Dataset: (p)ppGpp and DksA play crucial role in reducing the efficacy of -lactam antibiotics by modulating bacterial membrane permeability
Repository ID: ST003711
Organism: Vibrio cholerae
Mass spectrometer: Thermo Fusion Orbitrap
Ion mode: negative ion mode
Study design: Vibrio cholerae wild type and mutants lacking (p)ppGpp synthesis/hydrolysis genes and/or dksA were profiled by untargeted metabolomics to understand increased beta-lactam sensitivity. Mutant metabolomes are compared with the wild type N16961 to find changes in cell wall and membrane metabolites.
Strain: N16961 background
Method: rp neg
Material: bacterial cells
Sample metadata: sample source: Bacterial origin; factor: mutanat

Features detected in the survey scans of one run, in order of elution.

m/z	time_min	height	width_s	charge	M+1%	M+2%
480.9926	9.47	2.5e4	64	-	-	-
380.9963	9.50	3.0e4	30	-	-	-
387.0062	9.50	2.6e4	39	-	-	-
485.0240	9.50	2.4e4	59	-	-	-
401.0215	9.50	2.3e4	32	-	-	-
457.0288	9.50	1.6e4	34	-	-	-
342.9796	9.50	1.6e4	11	-	-	-
413.0215	9.50	1.5e4	21	-	-	-
394.9945	9.53	2.8e4	48	-	-	-
475.0195	9.53	2.7e4	41	-	-	-
439.0191	9.53	2.3e4	39	-	-	-
459.0072	9.53	2.1e4	50	-	-	-
498.9840	9.53	1.6e4	36	-	-	-
473.0231	9.53	1.5e4	27	-	-	-
597.0178	9.56	3.4e4	50	-	-	-
493.0103	9.56	3.2e4	43	-	-	-
368.9792	9.56	3.0e4	41	-	-	-
565.0478	9.56	2.9e4	45	-	-	-
488.9985	9.56	2.8e4	57	-	-	-
611.0333	9.56	2.6e4	41	-	-	-
479.0136	9.56	2.6e4	52	-	-	-
413.0044	9.56	2.6e4	75	-	-	-
444.9916	9.56	2.4e4	46	-	-	-
438.9826	9.56	2.4e4	45	-	-	-
442.9953	9.56	2.1e4	57	-	-	-
486.9838	9.56	2.0e4	53	-	-	-
407.0141	9.56	1.9e4	59	-	-	-
395.0136	9.56	1.8e4	77	-	-	-
527.0510	9.56	1.5e4	21	-	-	-
418.9763	9.56	1.5e4	25	-	-	-
421.0280	9.56	1.5e4	14	-	-	-
525.0356	9.56	1.5e4	39	-	-	-
583.0020	9.59	3.2e4	50	-	-	-
550.9957	9.59	3.2e4	50	-	-	-
316.9841	9.59	3.2e4	7	-	-	-
352.9840	9.59	3.1e4	41	-	-	-
579.0270	9.59	3.1e4	48	-	-	-
471.0080	9.59	3.0e4	55	-	-	-
511.0007	9.59	2.9e4	43	-	-	-
511.0199	9.59	2.8e4	45	-	-	-
427.0009	9.59	2.7e4	48	-	-	-
503.0146	9.59	2.7e4	57	-	-	-
461.0039	9.59	2.5e4	43	-	-	-
527.0142	9.59	2.5e4	57	-	-	-
513.0354	9.59	2.3e4	48	-	-	-
609.0174	9.59	2.2e4	55	-	-	-
547.0573	9.59	2.2e4	43	-	-	-
409.0104	9.59	2.1e4	50	-	-	-
491.0136	9.59	2.1e4	55	-	-	-
559.0207	9.59	2.0e4	62	-	-	-
441.0164	9.59	1.8e4	36	-	-	-
162.8390	9.59	1.8e4	37	-	-	-
629.0603	9.59	1.7e4	25	-	-	-
509.0234	9.59	1.7e4	62	-	-	-
521.0228	9.59	1.6e4	53	-	-	-
511.0396	9.59	1.5e4	46	-	-	-
404.9966	9.62	3.2e4	30	-	-	-
449.1501	9.62	3.0e4	11	-	-	-
451.0186	9.62	2.7e4	30	-	-	-
348.9902	9.62	2.6e4	16	-	-	-
535.0206	9.62	2.3e4	52	-	-	-
320.9779	9.62	1.9e4	32	-	-	-
643.0393	9.62	1.8e4	37	-	-	-
489.0353	9.62	1.7e4	29	-	-	-
380.9792	9.62	1.5e4	18	-	-	-
433.0277	9.62	1.4e4	20	-	-	-
474.9820	9.62	1.4e4	34	-	-	-
482.9887	9.65	3.2e4	46	-	-	-
384.9901	9.65	2.7e4	39	-	-	-
595.0385	9.65	2.7e4	41	-	-	-
414.9819	9.65	2.5e4	23	-	-	-
506.9891	9.65	2.5e4	50	-	-	-
495.0077	9.65	2.5e4	61	-	-	-
585.0175	9.65	2.5e4	39	-	-	-
431.0122	9.65	2.4e4	23	-	-	-
545.0416	9.65	2.3e4	43	-	-	-
600.9927	9.65	2.3e4	46	-	-	-
599.0333	9.65	2.2e4	37	-	-	-
425.0045	9.65	2.2e4	59	-	-	-
567.0270	9.65	2.2e4	48	-	-	-
476.9795	9.65	2.0e4	34	-	-	-
635.0146	9.65	2.0e4	46	-	-	-
711.0273	9.65	2.0e4	36	-	-	-
477.0171	9.65	2.0e4	64	-	-	-
613.0122	9.65	1.9e4	77	-	-	-
530.9894	9.65	1.9e4	62	-	-	-
673.0303	9.65	1.6e4	27	-	-	-
521.0417	9.65	1.3e4	20	-	-	-
555.0264	9.65	1.3e4	29	-	-	-
565.0114	9.68	3.3e4	52	-	-	-
687.0074	9.68	3.1e4	39	-	-	-
590.9889	9.68	3.0e4	39	-	-	-
615.0449	9.68	2.9e4	41	-	-	-
450.9824	9.68	2.8e4	41	-	-	-
521.0049	9.68	2.7e4	55	-	-	-
466.9939	9.68	2.7e4	39	-	-	-
629.0240	9.68	2.7e4	48	-	-	-
545.0047	9.68	2.6e4	61	-	-	-
665.0052	9.68	2.6e4	45	-	-	-
595.0022	9.68	2.3e4	41	-	-	-
643.0202	9.68	2.2e4	37	-	-	-
412.9854	9.68	2.2e4	46	-	-	-
561.0363	9.68	2.1e4	52	-	-	-
557.0238	9.68	2.1e4	62	-	-	-
697.0114	9.68	2.1e4	46	-	-	-
507.0258	9.68	2.0e4	45	-	-	-
892.4551	9.68	2.0e4	23	-	-	-
627.0448	9.68	2.0e4	30	-	-	-
679.0567	9.68	2.0e4	32	-	-	-
729.0178	9.68	1.8e4	37	-	-	-
517.0299	9.68	1.7e4	53	-	-	-
591.0267	9.68	1.7e4	50	-	-	-
575.0325	9.68	1.7e4	32	-	-	-
462.9824	9.68	1.6e4	41	-	-	-
675.0262	9.68	1.6e4	45	-	-	-
493.0292	9.68	1.6e4	45	-	-	-
549.0361	9.68	1.6e4	25	-	-	-
571.0388	9.68	1.6e4	34	-	-	-
631.0026	9.68	1.6e4	61	-	-	-
579.0635	9.68	1.5e4	25	-	-	-
402.9808	9.68	1.5e4	29	-	-	-
623.0330	9.68	1.4e4	16	-	-	-
677.0054	9.68	1.4e4	37	-	-	-
457.0093	9.71	3.1e4	30	-	-	-
679.0210	9.71	2.7e4	27	-	-	-
456.9916	9.71	2.5e4	57	-	-	-
577.0113	9.71	2.5e4	52	-	-	-
476.9978	9.71	2.5e4	46	-	-	-
697.0479	9.71	2.4e4	30	-	-	-
681.0169	9.71	2.3e4	45	-	-	-
478.9945	9.71	2.3e4	46	-	-	-
597.0543	9.71	2.2e4	36	-	-	-
568.9866	9.71	2.0e4	45	-	-	-
539.0138	9.71	2.0e4	46	-	-	-
693.0367	9.71	2.0e4	34	-	-	-
515.0311	9.71	1.8e4	27	-	-	-
751.4882	9.71	1.6e4	34	-	-	-
580.9870	9.71	1.6e4	41	-	-	-
691.0208	9.71	1.4e4	30	-	-	-
579.0076	9.74	3.3e4	39	-	-	-
538.9957	9.74	2.8e4	48	-	-	-
647.0510	9.74	2.7e4	30	-	-	-
526.9951	9.74	2.7e4	37	-	-	-
543.0263	9.74	2.4e4	46	-	-	-
499.0024	9.74	2.4e4	84	-	-	-
446.9880	9.74	2.4e4	36	-	-	-
661.0304	9.74	2.3e4	39	-	-	-
398.9893	9.74	2.0e4	75	-	-	-
539.0321	9.74	2.0e4	36	-	-	-
675.0453	9.74	1.9e4	27	-	-	-
488.9795	9.74	1.9e4	34	-	-	-
659.0145	9.74	1.9e4	45	-	-	-
523.0194	9.74	1.9e4	37	-	-	-
620.9984	9.74	1.8e4	52	-	-	-
612.9929	9.74	1.8e4	43	-	-	-
746.4529	9.74	1.7e4	36	-	-	-
641.0235	9.74	1.6e4	43	-	-	-
180.8996	9.74	1.6e4	27	-	-	-
682.9959	9.74	1.5e4	41	-	-	-
727.0390	9.74	1.5e4	25	-	-	-
556.9865	9.74	1.5e4	29	-	-	-
657.0357	9.74	1.5e4	25	-	-	-
640.9864	9.74	1.4e4	30	-	-	-
247.0008	9.74	1.2e4	62	-	-	-
665.0415	9.77	3.0e4	34	-	-	-
514.9951	9.77	2.9e4	50	-	-	-
632.9989	9.77	2.8e4	39	-	-	-
645.0357	9.77	2.6e4	41	-	-	-
525.0167	9.77	2.5e4	53	-	-	-
677.0420	9.77	2.5e4	34	-	-	-
695.0325	9.77	2.4e4	36	-	-	-
733.0295	9.77	2.3e4	36	-	-	-
489.0158	9.77	2.3e4	36	-	-	-
559.0015	9.77	2.3e4	41	-	-	-
528.9915	9.77	2.3e4	39	-	-	-
661.0106	9.77	2.2e4	32	-	-	-
611.0140	9.77	2.2e4	41	-	-	-
541.0106	9.77	2.2e4	45	-	-	-
589.0296	9.77	2.0e4	41	-	-	-
713.0232	9.77	2.0e4	43	-	-	-
661.0663	9.77	1.9e4	20	-	-	-
406.9762	9.77	1.9e4	30	-	-	-
621.0356	9.77	1.8e4	32	-	-	-
536.9807	9.77	1.7e4	37	-	-	-
483.0247	9.77	1.6e4	23	-	-	-
593.0429	9.77	1.6e4	43	-	-	-
588.9921	9.77	1.5e4	37	-	-	-
699.0270	9.77	1.4e4	20	-	-	-
747.0453	9.77	1.3e4	21	-	-	-
715.0019	9.77	1.3e4	34	-	-	-
475.0004	9.80	3.2e4	36	-	-	-
715.0388	9.80	3.2e4	36	-	-	-
649.0107	9.80	3.2e4	37	-	-	-
553.0113	9.80	2.7e4	53	-	-	-
430.9953	9.80	2.6e4	75	-	-	-
501.0162	9.80	2.5e4	37	-	-	-
422.9876	9.80	2.3e4	36	-	-	-
602.9889	9.80	2.3e4	36	-	-	-
562.9957	9.80	2.2e4	57	-	-	-
558.9826	9.80	2.2e4	45	-	-	-
